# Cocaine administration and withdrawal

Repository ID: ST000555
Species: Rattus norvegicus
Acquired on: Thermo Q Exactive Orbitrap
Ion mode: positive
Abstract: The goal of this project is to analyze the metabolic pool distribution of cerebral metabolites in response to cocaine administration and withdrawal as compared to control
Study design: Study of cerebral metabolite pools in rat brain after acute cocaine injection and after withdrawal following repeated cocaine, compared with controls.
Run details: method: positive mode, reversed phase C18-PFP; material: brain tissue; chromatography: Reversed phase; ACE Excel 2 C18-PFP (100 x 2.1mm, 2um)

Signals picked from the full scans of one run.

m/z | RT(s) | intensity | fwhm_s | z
520.3 | 191 | 3.3e5 | 2 | 1
721.9 | 191 | 5.7e5 | 2 | -
901.8 | 191 | 4.3e5 | 3 | 1
601.8 | 191 | 2.4e5 | 3 | 1
785.4 | 191 | 1.5e5 | 2 | 1
174.1 | 191 | 1.2e5 | 3 | -
762.9 | 192 | 1.5e5 | 3 | 1
719.1 | 192 | 4.1e5 | 3 | -
898.6 | 193 | 4.7e5 | 3 | -
599.5 | 193 | 1.7e5 | 3 | -
96.0 | 193 | 3.6e5 | 16 | -
186.1 | 194 | 1.8e5 | 20 | -
206.1 | 194 | 1.7e5 | 2 | 1
994.7 | 194 | 1.4e5 | 4 | -
223.1 | 194 | 2.5e5 | 2 | 1
995.1 | 194 | 1.2e5 | 2 | -
741.0 | 196 | 3.2e5 | 2 | -
248.0 | 196 | 1.2e5 | 2 | 1
564.3 | 197 | 2.7e5 | 2 | 1
151.2 | 198 | 1.4e6 | 3 | 1
782.6 | 199 | 1.7e5 | 2 | 1
150.2 | 199 | 1.6e5 | 3 | -
760.0 | 201 | 1.3e5 | 3 | 1
313.2 | 202 | 1.2e5 | 2 | -
608.3 | 202 | 1.9e5 | 2 | 1
817.1 | 202 | 2.1e5 | 2 | 1
204.1 | 204 | 3.8e5 | 2 | 1
470.0 | 205 | 5.5e5 | 2 | 1
453.4 | 205 | 3.3e5 | 2 | 1
475.4 | 205 | 1.6e5 | 3 | 1
850.0 | 207 | 2.9e5 | 5 | -
884.0 | 207 | 1.4e5 | 4 | -
657.5 | 207 | 1.4e5 | 2 | 1
652.4 | 207 | 1.2e5 | 2 | 1
199.0 | 207 | 2.1e6 | 3 | 1
182.2 | 207 | 2.1e6 | 3 | 1
378.8 | 207 | 3.2e5 | 2 | 1
767.6 | 207 | 2.2e5 | 2 | -
597.8 | 207 | 1.7e5 | 3 | 1
884.6 | 207 | 1.7e5 | 3 | -
